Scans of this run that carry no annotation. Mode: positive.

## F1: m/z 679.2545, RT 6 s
337.1050 (487), 338.1074 (120), 365.1364 (999), 366.1385 (277), 367.1443 (36)

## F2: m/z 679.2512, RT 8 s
337.1058 (569), 338.1068 (85), 365.1359 (999), 366.1392 (227), 391.0881 (31)

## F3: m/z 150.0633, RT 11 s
77.0399 (207), 95.0502 (273), 105.0350 (999), 106.0361 (47)

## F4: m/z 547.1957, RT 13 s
232.9287 (31), 233.0794 (107), 234.9606 (46), 250.9404 (43), 337.1049 (999), 338.1078 (222), 339.1160 (46), 348.9454 (33)

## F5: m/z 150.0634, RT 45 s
77.0398 (210), 78.0416 (32), 95.0495 (325), 105.0358 (999), 106.0384 (139), 122.0225 (35)

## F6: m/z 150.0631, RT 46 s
77.0398 (200), 95.0495 (393), 96.0527 (35), 105.0368 (999), 106.0468 (100)

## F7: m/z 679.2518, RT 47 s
337.1058 (570), 338.1109 (80), 365.1369 (999), 366.1385 (191), 367.1441 (40)

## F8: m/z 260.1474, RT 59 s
107.0862 (46), 109.0421 (41), 118.0475 (242), 125.0969 (117), 127.0073 (41), 127.0522 (168), 135.0592 (44), 143.1087 (52), 144.0637 (205), 145.0173 (32), 147.0331 (32), 151.0705 (61), 155.0387 (38), 159.0329 (49), 162.0811 (117), 171.0870 (999), 173.0501 (34), 180.0920 (520), 181.0547 (54), 191.0575 (38), 199.0648 (242), 217.0758 (480), 218.0764 (41), 235.0859 (82)

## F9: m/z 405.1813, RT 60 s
143.1072 (35), 181.0551 (74), 199.0650 (424), 200.0697 (47), 217.0757 (999), 218.0812 (78), 227.0596 (80), 235.0861 (290), 236.0895 (32), 245.0705 (769), 246.0725 (70), 263.0814 (375), 264.0855 (34), 341.1633 (43), 359.1740 (34)

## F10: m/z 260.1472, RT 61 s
85.0658 (47), 107.0861 (36), 109.0432 (66), 118.0478 (223), 125.0973 (118), 127.0517 (135), 141.0224 (33), 143.1065 (88), 144.0635 (166), 144.9945 (56), 151.0713 (52), 153.0689 (33), 159.0353 (32), 162.0834 (161), 163.0061 (58), 164.0777 (32), 171.0867 (999), 173.0486 (59), 180.0919 (375), 181.0555 (84), 181.0934 (30), 191.0604 (60), 199.0644 (198), 217.0752 (528), 235.0857 (95)

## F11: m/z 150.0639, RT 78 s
77.0395 (171), 95.0498 (417), 105.0354 (999), 106.0369 (50), 106.0485 (58)

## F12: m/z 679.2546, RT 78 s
337.1057 (494), 338.1119 (97), 365.1374 (999), 366.1424 (246), 367.1440 (42)

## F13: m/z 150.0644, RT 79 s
77.0403 (254), 78.0443 (31), 95.0511 (294), 105.0353 (999), 106.0415 (66)

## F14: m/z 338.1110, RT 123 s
105.0353 (343), 149.0634 (272), 191.0195 (296), 197.0124 (330), 215.0247 (568), 285.0710 (363), 338.1111 (999)

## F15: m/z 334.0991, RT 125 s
105.0349 (325), 149.0615 (999), 150.0637 (105)

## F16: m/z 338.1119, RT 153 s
105.0334 (353), 110.0730 (999), 149.0608 (371), 153.0583 (402), 180.0781 (899), 185.0850 (574), 215.0210 (434)

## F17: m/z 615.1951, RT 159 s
301.0762 (128), 337.1083 (999), 338.1117 (199)

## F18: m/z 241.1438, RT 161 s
86.0966 (45), 105.0352 (242), 106.0360 (61), 111.0346 (122), 126.0568 (999), 126.1298 (32), 127.0596 (86), 163.0759 (51)

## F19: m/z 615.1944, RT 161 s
299.1542 (34), 301.0741 (115), 337.0626 (32), 337.1088 (999), 338.1122 (193), 339.1123 (33), 365.1386 (30)

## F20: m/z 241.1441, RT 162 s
79.0578 (58), 91.0554 (49), 105.0351 (407), 106.0402 (74), 111.0331 (179), 121.0652 (65), 123.0800 (63), 126.0562 (999), 127.0590 (113), 147.0793 (52), 151.0117 (47), 163.0788 (58), 215.0213 (73), 241.1422 (291)

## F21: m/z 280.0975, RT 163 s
70.0667 (42), 92.0514 (358), 93.0564 (74), 95.0583 (49), 105.0359 (68), 107.0616 (35), 108.0459 (568), 110.0605 (39), 120.0825 (104), 122.0726 (79), 123.0788 (45), 124.0882 (999), 125.0910 (108), 131.0052 (41), 149.0251 (52), 156.0137 (449), 157.0145 (42), 186.0363 (142), 204.0465 (547), 205.0470 (60), 213.1149 (135), 215.0266 (41), 219.0584 (35), 265.1412 (46)

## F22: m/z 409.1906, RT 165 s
106.0291 (44), 109.0299 (109), 124.0396 (203), 141.0546 (92), 155.1212 (44), 210.1141 (47), 233.0824 (60), 237.1145 (45), 268.0823 (195), 391.1979 (278), 392.1999 (69), 409.1913 (999)

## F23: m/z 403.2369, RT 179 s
70.0675 (191), 86.0622 (53), 86.0992 (168), 87.0576 (98), 105.0347 (68), 112.0887 (144), 115.0862 (86), 131.0829 (999), 132.0844 (94), 136.0773 (72), 149.0628 (111), 159.0782 (87), 163.0750 (98), 182.0832 (99), 183.1529 (340), 185.1068 (71), 190.1445 (58), 211.1521 (159), 229.0175 (79), 231.0576 (119), 239.1547 (68), 247.0284 (288), 249.0710 (53), 249.1223 (55), 253.1692 (532), 254.1752 (88), 257.1704 (73), 265.0415 (97), 270.1975 (75), 274.1879 (84), 281.1525 (111), 288.2083 (73), 324.2031 (260), 350.2237 (184), 367.2481 (171), 387.2779 (130)

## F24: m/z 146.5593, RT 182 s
77.0398 (216), 91.0562 (54), 95.0512 (524), 105.0361 (999)

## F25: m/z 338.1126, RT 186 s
105.0360 (457), 126.0556 (295), 163.0803 (244), 191.0255 (235), 197.0209 (247), 215.0264 (338), 233.0749 (362), 235.0903 (241), 285.0673 (299), 338.1110 (999)

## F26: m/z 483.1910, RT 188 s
103.0398 (35), 124.0416 (36), 127.0419 (38), 143.0479 (71), 149.0608 (31), 167.0732 (37), 175.0776 (117), 187.0775 (86), 190.0651 (75), 192.0791 (44), 205.0892 (423), 206.0899 (63), 207.1048 (255), 208.1091 (47), 219.1050 (120), 225.0943 (69), 235.1022 (37), 239.0876 (31), 239.1343 (37), 247.1010 (42), 267.1592 (92), 274.1210 (53), 285.1148 (60), 303.1263 (66), 304.1302 (49), 481.2674 (999)

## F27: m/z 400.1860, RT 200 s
105.0366 (75), 144.1046 (41), 149.0640 (75), 158.0865 (51), 163.0760 (40), 171.0935 (241), 195.1532 (40), 214.1487 (427), 215.0232 (106), 215.1520 (92), 229.0800 (63), 239.1301 (57), 241.1943 (108), 246.1392 (130), 247.0896 (96), 247.1472 (56), 255.1452 (42), 267.0611 (67), 267.1625 (44), 283.1020 (41), 301.1374 (197), 302.1412 (68), 336.2245 (275), 337.2164 (47), 397.2371 (48), 400.1862 (999)

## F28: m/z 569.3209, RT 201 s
125.0966 (57), 143.1145 (47), 149.0636 (133), 167.0708 (51), 181.0513 (139), 219.1053 (55), 247.0900 (61), 249.1151 (229), 251.1286 (44), 253.1371 (44), 260.1530 (58), 265.1461 (57), 267.1599 (654), 268.1654 (114), 283.1255 (92), 287.1175 (56), 299.1212 (55), 301.1357 (271), 302.1430 (100), 311.1135 (49), 319.1476 (164), 321.1024 (53), 323.1541 (193), 323.1878 (72), 325.0967 (50), 325.1640 (97), 325.2045 (91), 327.1190 (63), 329.1311 (646), 330.1357 (65), 337.1048 (65), 339.1126 (54), 365.1455 (45), 567.3715 (62), 569.3231 (999)

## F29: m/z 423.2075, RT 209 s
107.0520 (35), 131.0507 (36), 133.0656 (50), 137.0591 (31), 145.0655 (42), 159.0837 (31), 161.0630 (42), 163.0785 (56), 167.0730 (999), 168.0753 (103), 181.0889 (40), 193.0885 (133), 219.1057 (39)

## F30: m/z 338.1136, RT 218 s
105.0356 (402), 107.0504 (205), 137.0629 (270), 170.0615 (395), 174.1028 (262), 179.0064 (255), 181.0889 (248), 215.0266 (219), 225.0232 (197), 239.0411 (226), 247.0276 (192), 267.1600 (717), 285.0640 (236), 299.0611 (221), 336.1892 (284), 338.1120 (999)

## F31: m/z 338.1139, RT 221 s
95.0505 (47), 105.0353 (999), 106.0387 (146), 145.0195 (104), 149.0621 (178), 150.0652 (70), 160.9940 (89), 163.0308 (235), 179.0048 (300), 180.0105 (64), 181.0405 (175), 197.0156 (462), 198.0181 (80), 207.0573 (142), 208.0600 (35), 215.0262 (678), 216.0303 (105), 217.0287 (35), 219.0191 (58), 225.0700 (97), 226.0774 (39), 230.0744 (644), 231.0766 (164), 232.0696 (102), 233.0369 (51), 249.0479 (54), 250.0531 (33), 267.0591 (427), 268.0623 (116), 285.0688 (610), 286.0722 (224), 287.0729 (41), 289.0600 (48), 336.2167 (42), 338.1146 (59)

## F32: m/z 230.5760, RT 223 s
77.0408 (88), 95.0511 (145), 105.0359 (999), 106.0391 (101), 117.0028 (34), 119.0034 (35), 145.0195 (36), 149.0625 (452), 150.0659 (59), 160.9941 (156), 163.0305 (65), 179.0050 (360), 180.0083 (33), 181.0417 (49), 197.0158 (615), 198.0195 (50), 215.0266 (880), 216.0298 (87)

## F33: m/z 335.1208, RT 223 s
105.0357 (913), 106.0391 (67), 145.0200 (96), 149.0625 (180), 160.9942 (103), 163.0308 (202), 179.0050 (230), 181.0415 (140), 197.0158 (390), 207.0575 (155), 215.0266 (548), 216.0293 (47), 225.0684 (103), 230.0743 (999), 231.0767 (41), 233.0375 (36), 249.0477 (68), 267.0588 (359), 268.0622 (44), 285.0693 (510), 286.0730 (56)

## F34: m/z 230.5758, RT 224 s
77.0406 (85), 95.0512 (108), 100.9935 (32), 105.0358 (999), 106.0400 (91), 117.0039 (41), 119.0043 (48), 145.0208 (39), 149.0623 (414), 150.0660 (61), 160.9942 (163), 163.0302 (68), 179.0045 (390), 181.0415 (36), 197.0154 (654), 198.0186 (53), 215.0261 (940), 216.0303 (83)

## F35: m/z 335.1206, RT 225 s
95.0518 (41), 105.0358 (999), 106.0389 (86), 145.0197 (95), 149.0619 (245), 150.0658 (46), 160.9938 (106), 163.0310 (246), 179.0047 (222), 181.0414 (194), 197.0156 (406), 198.0199 (33), 207.0579 (145), 215.0267 (692), 216.0291 (53), 225.0682 (93), 230.0741 (968), 231.0759 (42), 233.0370 (45), 249.0478 (74), 267.0588 (351), 268.0608 (43), 285.0689 (519), 286.0717 (60)

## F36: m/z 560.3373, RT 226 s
86.0983 (121), 132.1046 (34), 156.1060 (45), 173.1311 (399), 174.1351 (51), 183.1164 (30), 201.1267 (999), 202.1301 (103), 229.1219 (314), 230.1252 (38), 245.1898 (77), 298.1447 (305), 299.1470 (45), 316.1553 (186), 332.2226 (33), 411.2303 (50)

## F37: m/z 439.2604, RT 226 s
80.0555 (38), 89.0615 (155), 105.0352 (31), 133.0885 (162), 149.0632 (32), 177.1159 (78), 231.1018 (69), 233.0821 (999), 234.0840 (55), 247.0891 (31), 283.0308 (48), 437.2568 (59)

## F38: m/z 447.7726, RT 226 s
89.0608 (999), 102.0708 (116), 105.0357 (195), 133.0883 (936), 144.0821 (173), 149.0616 (252), 151.0444 (108), 163.0795 (156), 166.0931 (211), 174.0801 (119), 177.1143 (294), 181.0530 (105), 196.0871 (233), 197.0170 (104), 207.0555 (230), 215.0239 (114), 221.1384 (212), 233.0799 (964), 234.0830 (502), 235.0915 (539), 240.1199 (135), 245.0536 (106), 247.0884 (159), 251.0813 (379), 262.1293 (244), 267.0615 (108), 275.1290 (104), 277.0979 (273), 283.0907 (102), 284.1372 (128), 285.0683 (215), 321.1273 (140), 365.1566 (151), 425.2286 (268), 425.7298 (221), 446.2252 (104)

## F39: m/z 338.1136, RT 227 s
105.0356 (670), 106.0396 (124), 119.0890 (121), 123.0833 (124), 179.0037 (234), 197.0171 (534), 198.1879 (127), 207.1524 (268), 214.9966 (197), 215.0268 (999), 225.1685 (149), 230.0757 (198), 249.0465 (157), 267.0574 (328), 285.0679 (586), 318.2157 (152), 319.1931 (128), 321.2235 (464), 322.2198 (203), 336.2222 (713), 336.2642 (113), 338.1122 (313)

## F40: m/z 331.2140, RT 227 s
105.0351 (299), 106.0366 (32), 149.0622 (999), 150.0652 (115), 329.1981 (46), 331.2140 (836)

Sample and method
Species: Homo sapiens
MS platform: maXis
Preparation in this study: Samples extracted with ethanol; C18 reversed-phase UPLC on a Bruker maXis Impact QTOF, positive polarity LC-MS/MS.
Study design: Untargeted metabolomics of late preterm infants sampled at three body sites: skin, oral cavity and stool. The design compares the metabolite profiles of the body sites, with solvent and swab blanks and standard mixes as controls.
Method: C18 RP-UPLC maXis Impact positive mode
Clinical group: healthy late preterm infant
Material: oral cavity swab
Tags: SEED, untargeted metabolomics, skin, fecal, oral
